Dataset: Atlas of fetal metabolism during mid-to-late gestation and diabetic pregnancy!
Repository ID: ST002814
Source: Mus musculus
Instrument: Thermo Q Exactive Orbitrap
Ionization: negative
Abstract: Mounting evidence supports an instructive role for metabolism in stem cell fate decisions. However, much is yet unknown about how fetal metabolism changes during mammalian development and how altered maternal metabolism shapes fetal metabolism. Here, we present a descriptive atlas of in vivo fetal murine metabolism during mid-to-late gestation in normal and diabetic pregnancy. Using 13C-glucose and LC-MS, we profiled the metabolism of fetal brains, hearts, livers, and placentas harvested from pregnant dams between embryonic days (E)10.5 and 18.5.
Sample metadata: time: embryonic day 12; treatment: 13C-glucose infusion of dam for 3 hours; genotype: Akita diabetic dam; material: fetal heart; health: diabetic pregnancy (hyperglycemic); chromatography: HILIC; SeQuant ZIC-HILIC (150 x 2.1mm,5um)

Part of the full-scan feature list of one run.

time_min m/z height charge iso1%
13.07 293.0626 5.6e4 - -
13.07 295.0329 3.3e4 - -
13.07 174.1006 3.3e4 - -
13.07 213.0833 3.2e4 - -
13.07 251.0935 2.6e4 - -
13.07 184.9510 2.0e4 - -
13.07 211.0591 1.9e4 - -
13.07 319.0477 1.7e4 - -
13.07 173.0955 1.7e4 - -
13.07 173.0971 1.2e4 - -
13.07 295.0418 1.0e4 - -
13.07 329.0707 1.0e4 - -
13.07 199.9527 9.7e3 - -
13.07 384.1285 9.5e3 - -
13.07 373.0649 9.2e3 - -
13.07 224.0192 9.1e3 - -
13.07 156.0112 7.8e3 - -
13.07 406.1727 7.8e3 - -
13.12 182.9597 1.5e5 - -
13.12 196.9749 3.4e4 - -
13.12 341.0421 1.2e4 - -
13.12 261.0033 1.1e4 - -
13.12 385.0319 1.1e4 - -
13.12 400.9960 8.5e3 - -
13.18 209.0081 6.2e4 - -
13.18 219.9389 1.3e4 - -
13.18 251.1646 8.2e3 - -
13.23 317.8731 2.9e4 - -
13.29 153.0655 1.7e4 - -
13.29 166.0603 1.1e4 - -
13.29 206.0086 1.1e4 - -
13.29 106.0396 1.0e4 - -
13.35 182.8991 2.6e4 - -
13.35 184.9704 1.4e4 - -
13.35 282.9103 7.8e3 - -
13.40 238.8880 1.2e4 - -
13.40 220.9478 8.8e3 - -
13.40 248.0793 8.1e3 - -
13.40 254.9112 7.9e3 - -
13.40 361.1496 7.9e3 - -
13.40 415.9909 7.8e3 - -
13.46 197.9567 2.2e4 - -
13.52 182.9271 1.6e4 - -
13.52 196.9276 8.2e3 - -
13.58 209.1008 5.3e4 - -
13.58 249.0938 1.6e4 - -
13.58 182.9416 1.3e4 - -
13.58 293.0837 1.1e4 - -
13.58 198.9658 8.7e3 - -
13.58 307.0784 7.8e3 - -
13.63 184.9512 2.0e4 - -
13.63 184.9369 2.0e4 - -
13.63 320.8948 1.3e4 - -
13.63 114.9349 1.0e4 - -
13.63 315.0653 1.0e4 - -
13.63 242.9131 9.4e3 - -
13.63 330.0083 8.1e3 - -
13.69 225.0032 6.8e4 - -
13.69 182.9376 6.7e4 - -
13.74 241.9934 5.1e4 - -
13.74 411.9570 7.5e3 - -
13.86 258.0039 1.6e4 - -
13.92 282.8550 1.1e5 - -
13.92 280.8598 3.5e4 - -
13.92 471.9606 3.2e4 - -
13.92 300.8529 2.7e4 - -
13.92 493.9427 2.2e4 - -
13.92 240.8952 2.1e4 - -
13.92 184.9509 1.8e4 - -
13.92 316.8305 1.7e4 - -
13.92 276.8379 1.0e4 - -
13.92 402.8134 9.0e3 - -
13.98 118.9408 1.1e5 - -
13.98 182.9873 6.9e4 - -
13.98 322.8473 3.5e4 - -
13.98 184.9327 2.7e4 - -
13.98 358.8498 2.5e4 - -
13.98 380.8314 2.0e4 - -
13.98 146.9196 1.9e4 - -
13.98 298.8288 1.6e4 - -
13.98 138.9309 1.6e4 - -
13.98 276.8468 1.5e4 - -
13.98 294.8485 1.3e4 - -
13.98 278.8709 1.3e4 - -
13.98 378.8424 1.2e4 - -
13.98 406.8171 9.6e3 - -
13.98 342.8643 9.6e3 - -
13.98 422.7947 9.6e3 - -
13.98 471.8980 7.9e3 - -
13.98 338.8210 7.4e3 - -
14.04 388.8193 2.1e4 - -
14.04 320.8520 1.5e4 - -
14.10 182.9563 7.5e4 - -
14.10 182.9300 3.9e4 - -
14.10 184.9510 2.1e4 - -
14.15 183.0305 2.4e4 - -
14.15 184.9896 2.0e4 - -
14.15 169.1221 8.2e3 - -
14.15 262.1443 8.1e3 - -
14.15 146.9861 8.0e3 - -
14.15 285.2700 7.5e3 - -
14.21 182.9354 8.3e4 - -
14.21 252.9984 4.2e4 - -
14.21 166.0296 1.4e4 - -
14.27 182.9459 3.0e4 - -
14.27 182.9959 2.8e4 - -
14.27 182.9740 2.7e4 - -
14.27 174.9167 1.0e4 - -
14.33 340.8389 2.0e5 - -
14.33 158.9241 1.8e5 - -
14.33 362.8212 6.8e4 - -
14.33 384.8030 3.1e4 - -
14.33 358.8372 2.5e4 - -
14.33 380.8189 2.3e4 - -
14.33 551.9270 2.3e4 - -
14.33 360.8257 1.9e4 - -
14.33 186.9032 1.8e4 - -
14.33 320.8615 1.7e4 - -
14.33 356.8038 1.7e4 - -
14.33 529.9441 1.6e4 - -
14.33 402.8005 1.3e4 - -
14.33 212.8945 1.3e4 - -
14.33 378.7853 1.2e4 - -
14.33 179.9089 1.2e4 - -
14.33 356.8133 9.4e3 - -
14.33 418.7780 8.4e3 - -
14.38 178.9140 3.0e4 - -
14.38 183.0281 3.0e4 - -
14.38 166.0601 1.2e4 - -
14.38 424.7954 1.1e4 - -
14.38 573.9090 1.0e4 - -
14.38 167.9430 9.4e3 - -
14.38 197.8940 8.6e3 - -
14.44 438.8158 1.8e4 - -
14.50 268.0706 3.5e4 - -
14.50 240.0216 1.6e4 - -
14.55 184.9867 2.7e4 - -
14.55 184.9303 1.7e4 - -
14.55 166.0761 1.4e4 - -
14.55 330.0084 1.0e4 - -
14.55 242.1026 8.0e3 - -
14.61 242.9776 2.8e4 - -
14.61 120.0441 8.9e3 - -
14.61 196.9276 8.0e3 - -
14.67 182.9817 2.5e4 - -
14.67 184.9770 8.1e3 - -
14.67 83.9927 7.9e3 - -
14.67 146.9861 7.8e3 - -
14.73 237.8707 8.2e3 - -
14.73 260.8917 8.0e3 - -
14.73 121.0136 7.8e3 - -
14.79 398.8232 1.1e5 - -
14.79 420.8054 3.0e4 - -
14.79 198.9077 2.1e4 - -
14.79 442.7872 1.0e4 - -
14.79 166.0472 9.7e3 - -
14.79 217.8810 8.8e3 - -
14.84 209.8920 2.5e4 - -
14.84 312.9135 1.0e4 - -
14.84 420.7924 9.1e3 - -
14.84 99.0185 8.9e3 - -
14.90 438.8027 1.1e4 - -
14.90 330.8794 8.3e3 - -
14.90 234.1573 8.3e3 - -
14.96 192.9184 2.9e4 - -
14.96 266.0376 1.3e4 - -
14.96 280.8726 1.3e4 - -
14.96 266.0100 1.1e4 - -
14.96 240.8889 9.8e3 - -
14.96 265.1472 7.5e3 - -
15.01 183.0273 2.8e4 - -
15.01 182.9793 2.7e4 - -
15.01 258.8910 2.0e4 - -
15.01 156.9384 9.9e3 - -
15.01 100.0026 8.0e3 - -
15.08 182.8969 3.6e4 - -
15.08 421.1673 8.5e3 - -
15.14 123.9451 1.6e4 - -
15.14 134.9717 1.2e4 - -
15.14 115.9193 9.2e3 - -
15.14 194.9390 8.2e3 - -
15.19 182.9301 4.6e4 - -
15.19 258.0038 3.9e4 - -
15.19 190.9178 1.5e4 - -
15.19 184.9256 1.0e4 - -
15.25 290.0164 1.9e4 - -
15.25 132.9829 1.4e4 - -
15.25 168.0572 9.1e3 - -
15.25 247.9301 8.4e3 - -
15.25 95.0124 8.2e3 - -
15.25 258.9991 8.1e3 - -
15.31 175.9318 1.6e4 - -
15.31 478.7896 1.5e4 - -
15.31 214.9328 1.4e4 - -
15.31 240.8699 8.2e3 - -
15.31 223.1330 7.7e3 - -
15.31 154.9461 7.7e3 - -
15.36 182.9372 7.0e4 - -
15.36 184.9515 2.2e4 - -
15.36 166.0458 1.3e4 - -
